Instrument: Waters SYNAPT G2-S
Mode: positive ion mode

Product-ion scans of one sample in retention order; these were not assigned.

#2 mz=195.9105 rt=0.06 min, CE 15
TOP (over 50%)	183.9460; 175.0307; 171.8889; 154.0606; 134.8841; 121.8343; 120.9528; 115.0500

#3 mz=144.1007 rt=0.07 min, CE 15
TOP (over 50%)	144.1017

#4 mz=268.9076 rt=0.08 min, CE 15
TOP (over 50%)	212.8712; 210.8821; 197.1316; 185.9265; 150.9061; 132.9031
HIGH (20 to 50%)	239.9781; 238.8142; 225.2406; 225.0494; 209.2348; 204.1708; 192.8699; 186.8346; 185.0211; 182.9549; 180.9266; 180.1982; 174.8985; 172.0396; 156.8866; 149.9033; 128.8976; 112.8988; 111.8892
MID (5 to 20%)	132.8990

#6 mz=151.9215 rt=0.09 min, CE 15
TOP (over 50%)	136.0413

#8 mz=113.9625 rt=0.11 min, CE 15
TOP (over 50%)	108.7796
HIGH (20 to 50%)	103.9053

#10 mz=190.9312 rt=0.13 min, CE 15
TOP (over 50%)	167.8288; 134.8900
HIGH (20 to 50%)	186.2062; 170.9122; 168.9211; 164.9859; 156.8843; 152.8966; 135.0419; 124.9522; 101.9400; 100.9330

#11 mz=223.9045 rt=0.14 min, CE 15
TOP (over 50%)	149.9048; 132.9027
HIGH (20 to 50%)	188.9383; 176.8809; 156.8902; 150.9158; 150.9071; 149.9300; 147.9080; 134.8766; 133.9119
MID (5 to 20%)	190.9270; 167.9200; 156.9221; 153.9119

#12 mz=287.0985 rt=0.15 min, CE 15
TOP (over 50%)	227.8842; 209.8700
HIGH (20 to 50%)	260.7873; 250.8961; 247.8785; 245.8840; 229.8749; 212.8682; 211.8735; 211.8660; 210.8773; 209.9393; 189.8655; 164.8750; 157.8996; 156.8920
MID (5 to 20%)	251.0342; 197.8729; 182.9136; 150.8561; 148.9230; 134.8906

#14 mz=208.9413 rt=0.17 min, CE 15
TOP (over 50%)	149.9067; 126.1510
HIGH (20 to 50%)	197.7908; 191.9222; 185.8361; 176.0073; 175.9182; 167.9142; 138.9594; 138.1250; 132.9026; 132.8685; 125.0004; 122.9660; 120.9523; 119.9247; 114.0558; 102.1405
MID (5 to 20%)	172.8828; 170.9107; 168.9126; 163.8683; 149.9728; 139.1407; 122.9701; 113.9995

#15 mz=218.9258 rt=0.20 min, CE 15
TOP (over 50%)	187.8932; 151.9209; 143.0714; 136.9325
HIGH (20 to 50%)	182.9787; 168.9223; 162.1797; 156.9729; 132.9030; 128.9107; 118.9228

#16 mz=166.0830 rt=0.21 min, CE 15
TOP (over 50%)	144.5548
HIGH (20 to 50%)	150.0187; 132.9039; 126.9479

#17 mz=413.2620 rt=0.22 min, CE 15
TOP (over 50%)	413.2594; 381.1031; 352.1872; 332.7879; 329.8401
HIGH (20 to 50%)	391.1462; 369.8124; 365.9451; 357.8413; 356.8082; 299.1294; 282.0715; 281.7926; 268.8007; 265.8482; 260.7905; 256.8470; 249.8376; 248.8195; 111.9973

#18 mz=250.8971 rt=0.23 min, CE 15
TOP (over 50%)	198.9140; 167.9152; 149.9059
HIGH (20 to 50%)	197.1279; 194.1310; 190.9334; 181.1041; 173.9067; 167.0008; 150.9161; 149.9011; 133.9126; 133.9035; 132.8989; 129.8627
MID (5 to 20%)	205.9391; 193.9122; 170.9059; 169.9340; 169.9069; 151.9224; 150.9115; 140.8951; 134.9095

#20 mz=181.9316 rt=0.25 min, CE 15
TOP (over 50%)	169.1854; 150.9767; 127.8408; 114.0629
HIGH (20 to 50%)	175.0928; 156.9373; 118.0934; 112.0459; 109.0961; 104.1233

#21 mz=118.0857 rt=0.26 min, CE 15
TOP (over 50%)	118.0842; 100.9741

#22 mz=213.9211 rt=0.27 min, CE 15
TOP (over 50%)	200.2242; 168.9262; 159.9485; 154.0897; 149.9008; 133.9102; 132.8989; 122.0205; 121.0798
HIGH (20 to 50%)	123.9678

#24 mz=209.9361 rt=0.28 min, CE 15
TOP (over 50%)	150.9128; 149.9057
HIGH (20 to 50%)	158.0940; 156.0412; 150.9334; 134.9034; 133.9115; 133.9004; 130.9011; 120.9552
MID (5 to 20%)	132.9010

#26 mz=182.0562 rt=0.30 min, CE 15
TOP (over 50%)	173.0271; 170.8840; 163.9588; 156.8168; 151.0535; 145.9290; 138.9124

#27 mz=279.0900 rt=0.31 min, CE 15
TOP (over 50%)	279.0915; 209.8724; 201.0442; 157.8964; 133.9097
HIGH (20 to 50%)	277.0920; 260.7239; 235.2744; 217.1561; 202.2176; 200.9206; 183.0378; 181.8639; 180.9188; 173.0493; 172.8639; 152.0304; 134.9016; 128.0626; 126.9454; 113.9057
MID (5 to 20%)	269.7954; 252.9355; 202.0452; 174.8826

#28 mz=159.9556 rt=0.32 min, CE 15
TOP (over 50%)	142.9877; 130.0746; 105.9170
HIGH (20 to 50%)	101.8536

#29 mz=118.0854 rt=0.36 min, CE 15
TOP (over 50%)	118.0865

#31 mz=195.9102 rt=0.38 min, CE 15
TOP (over 50%)	124.8839
HIGH (20 to 50%)	193.9256; 190.0268; 167.8662; 167.1595; 137.1459; 128.9022; 117.9314; 111.8919
MID (5 to 20%)	148.1740; 138.9527; 136.0470

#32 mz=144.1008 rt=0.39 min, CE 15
TOP (over 50%)	144.0997; 120.2952

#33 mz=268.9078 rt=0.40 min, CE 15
TOP (over 50%)	230.8337; 214.8603; 199.9305; 192.8697; 191.0977; 149.9052; 148.9203; 132.9036
HIGH (20 to 50%)	213.8707; 210.9325; 210.8772; 202.7787; 198.9267; 192.9083; 156.0746; 149.9125; 143.8580

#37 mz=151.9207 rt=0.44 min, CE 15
TOP (over 50%)	151.9169; 150.1809; 124.0697; 115.1207; 113.9614

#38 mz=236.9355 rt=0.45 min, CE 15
TOP (over 50%)	168.9281; 167.9202; 150.9133; 149.9061; 133.9110
HIGH (20 to 50%)	224.0146; 220.9114; 207.9805; 196.9074; 179.8108; 151.9222; 151.9173; 151.0315; 151.0269; 150.9059; 149.9140; 148.9238; 138.8982; 133.9035; 116.9126
MID (5 to 20%)	195.9143; 193.9199; 190.9347; 177.8993; 176.9201; 168.9198; 167.9149; 164.9861; 134.9095; 134.9018; 132.9063; 132.8991; 120.9517; 115.9552; 113.8666

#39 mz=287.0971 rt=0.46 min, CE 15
TOP (over 50%)	209.8719
HIGH (20 to 50%)	192.8678
MID (5 to 20%)	263.8972; 250.8946; 247.8868; 243.8683; 242.9932; 230.8769; 228.8967; 228.8800; 227.8840; 227.8785; 220.8679; 212.8843; 211.8699; 211.8567; 210.9945; 210.9276; 205.8327; 193.9169; 188.8912; 187.8533; 167.9210; 166.9288; 157.8947; 150.9112; 149.9021; 144.8699; 139.9567; 132.9019; 130.1741; 124.9235; 113.9498

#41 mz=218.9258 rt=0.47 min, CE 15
TOP (over 50%)	201.0414; 168.9230; 165.0690; 136.9300; 118.9187; 114.9576
HIGH (20 to 50%)	178.9712; 156.0924; 133.9077

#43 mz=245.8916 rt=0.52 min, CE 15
TOP (over 50%)	186.0997; 152.0486; 150.9142; 149.9082; 146.1821; 132.9058; 116.9509; 114.9564
HIGH (20 to 50%)	230.1436; 228.1224; 225.8144; 198.8898; 186.2140; 180.9216; 180.9108; 172.8519; 167.9144; 166.9332; 166.1022; 162.8331; 148.9430; 147.9104; 133.9542; 132.9140; 130.0424; 128.0931; 120.9519; 120.0459; 112.1107; 105.1436
MID (5 to 20%)	149.9012; 132.9018

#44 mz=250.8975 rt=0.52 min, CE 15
TOP (over 50%)	133.9113
HIGH (20 to 50%)	150.9145; 149.9213; 149.9071; 132.9025
MID (5 to 20%)	230.1947; 229.2196; 208.9411; 201.1011; 195.9089; 190.9288; 186.9230; 185.9287; 178.9130; 168.8630; 167.9200; 167.9145; 167.0392; 165.8984; 163.9646; 161.9196; 155.9230; 152.1307; 151.9181; 148.9071; 147.0242; 146.9691; 134.1481; 114.0549

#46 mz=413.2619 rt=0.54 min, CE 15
TOP (over 50%)	359.4210; 355.8100; 339.8268; 326.7978; 324.7489; 324.2294; 292.8723; 290.3054; 261.0521; 252.8105; 249.8347; 248.8302; 233.9323; 140.9113
HIGH (20 to 50%)	380.2715; 337.2998; 313.2101; 311.8324; 301.8461; 272.8091; 267.8415; 265.8459; 265.8276; 255.8254; 253.1234; 232.8705; 228.8532; 222.8388; 220.0224; 217.9105; 217.8621; 186.8608; 182.8968; 175.9117; 171.8590; 136.9901

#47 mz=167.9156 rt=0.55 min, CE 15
TOP (over 50%)	117.9741
HIGH (20 to 50%)	119.0304; 111.0015; 110.0067

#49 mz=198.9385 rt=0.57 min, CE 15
TOP (over 50%)	112.9203
HIGH (20 to 50%)	191.0341; 184.9550; 140.9517; 140.9174; 140.9133; 138.9709; 125.9427; 124.9393; 116.9840; 112.9252; 112.1137; 109.9632; 108.9616
MID (5 to 20%)	177.1266; 160.8618; 158.9251; 158.9185; 152.0119; 132.0678; 110.9646

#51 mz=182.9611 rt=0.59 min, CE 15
TOP (over 50%)	140.9160; 126.9730; 112.9205
HIGH (20 to 50%)	158.9271; 141.0663; 130.9030; 128.9702; 126.9356; 121.9440; 119.1509; 108.9572
MID (5 to 20%)	130.9339

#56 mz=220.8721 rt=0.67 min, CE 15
TOP (over 50%)	144.9608; 123.9591
HIGH (20 to 50%)	161.4888

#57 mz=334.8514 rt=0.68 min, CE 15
TOP (over 50%)	212.8510; 196.8758
HIGH (20 to 50%)	320.8109; 291.0385; 214.8493; 213.0996; 175.1157; 150.9185; 146.1775; 136.0836; 130.0970; 112.8933; 109.0757
MID (5 to 20%)	298.7990; 224.1379; 220.8856; 220.8552; 218.8569; 218.8505; 216.0123; 214.0852; 213.0490; 202.9456; 198.8720; 188.9768; 186.9051; 182.8972; 180.8953; 164.9272; 158.0891; 152.0397; 147.1107; 142.9316; 127.9986; 120.9554

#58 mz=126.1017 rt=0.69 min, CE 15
TOP (over 50%)	110.0810

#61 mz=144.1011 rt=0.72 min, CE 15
TOP (over 50%)	144.1011
LOW (up to 5%)	102.0542

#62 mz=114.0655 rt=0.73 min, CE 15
TOP (over 50%)	114.0666
MID (5 to 20%)	106.8453

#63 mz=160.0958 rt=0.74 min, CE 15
TOP (over 50%)	160.0953
MID (5 to 20%)	142.0835
LOW (up to 5%)	124.0735; 116.0389; 114.0922; 110.9721; 103.0378
